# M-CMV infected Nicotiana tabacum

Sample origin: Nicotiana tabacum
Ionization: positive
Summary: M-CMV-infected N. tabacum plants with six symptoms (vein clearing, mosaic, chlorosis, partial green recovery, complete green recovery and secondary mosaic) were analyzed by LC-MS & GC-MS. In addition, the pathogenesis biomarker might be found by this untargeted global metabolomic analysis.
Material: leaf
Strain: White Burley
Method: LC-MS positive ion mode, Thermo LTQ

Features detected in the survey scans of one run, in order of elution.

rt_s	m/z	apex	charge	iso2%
214	295.2	1.2e4	-	-
215	299.2	3.0e4	-	-
215	294.2	1.4e4	-	-
215	456.4	1.2e4	-	-
215	614.1	1.1e4	-	-
215	333.1	1.1e4	-	-
215	458.0	1.0e4	-	-
215	377.7	5.7e4	-	-
215	166.2	4.9e4	-	-
215	475.5	4.9e4	-	-
215	378.6	4.8e4	-	-
215	449.2	4.4e4	1	-
215	405.1	3.3e4	-	-
215	406.2	2.9e4	1	-
215	612.2	2.8e4	1	-
215	314.4	2.7e4	-	-
215	429.6	1.8e4	-	-
215	451.0	1.4e4	-	-
215	483.2	1.4e4	-	-
215	457.5	1.2e4	-	-
215	619.5	1.2e4	1	-
215	275.2	1.1e4	-	-
215	342.9	1.0e4	-	-
215	455.2	1.0e4	-	-
215	220.2	5.3e4	-	-
215	338.3	4.7e4	1	-
215	411.4	4.2e4	1	-
215	416.3	2.8e4	-	-
215	293.3	2.3e4	-	-
215	269.2	2.1e4	-	-
215	713.3	2.0e4	-	-
215	313.2	2.0e4	-	-
215	354.4	1.9e4	-	-
215	592.7	1.8e4	-	-
215	317.3	1.6e4	-	-
215	419.3	1.5e4	-	-
215	319.4	1.4e4	-	-
215	270.3	1.3e4	-	-
215	120.1	1.3e4	-	-
215	451.7	1.3e4	-	-
215	325.3	1.3e4	-	-
215	349.3	1.2e4	-	-
215	243.2	1.1e4	-	-
215	253.2	1.1e4	-	-
216	448.1	5.9e4	-	-
216	595.2	5.0e4	1	-
216	165.2	4.6e4	-	-
216	444.9	3.6e4	-	-
216	417.3	3.4e4	1	-
216	518.3	3.3e4	-	-
216	414.4	3.1e4	-	-
216	226.2	3.0e4	-	-
216	228.0	2.9e4	-	-
216	137.1	2.9e4	-	-
216	580.4	2.8e4	1	-
216	597.0	2.7e4	-	-
216	232.0	2.5e4	-	-
216	392.2	2.5e4	-	-
216	516.4	2.1e4	-	-
216	350.5	2.0e4	-	-
216	268.2	2.0e4	-	-
216	359.6	1.9e4	-	-
216	362.1	1.7e4	-	-
216	271.2	1.7e4	-	-
216	311.2	1.6e4	-	-
216	537.2	1.6e4	-	-
216	600.6	1.5e4	-	-
216	819.1	1.5e4	-	-
216	360.4	1.4e4	-	-
216	356.4	1.4e4	-	-
216	469.7	1.4e4	-	-
216	326.4	1.4e4	-	-
216	229.1	1.4e4	-	-
216	693.4	1.3e4	-	-
216	365.3	1.2e4	-	-
216	423.4	1.1e4	-	-
216	854.4	1.1e4	-	-
216	410.5	1.1e4	-	-
216	508.5	1.0e4	-	-
216	415.3	5.7e4	-	-
216	594.1	3.4e4	-	-
216	104.1	2.3e4	-	-
216	707.6	2.3e4	-	-
216	240.1	2.2e4	-	-
216	430.5	1.7e4	-	-
216	439.3	1.5e4	-	-
216	221.1	1.5e4	-	-
216	716.3	1.5e4	-	-
216	440.4	1.4e4	-	-
216	655.5	1.3e4	-	-
216	470.2	1.3e4	-	-
216	847.6	1.3e4	-	-
216	520.5	1.2e4	-	-
216	353.2	1.1e4	-	-
216	566.5	1.0e4	-	-
217	444.1	5.1e4	-	-
217	331.3	3.9e4	-	-
217	450.4	3.6e4	-	-
217	332.3	3.1e4	-	-
217	593.3	2.6e4	-	-
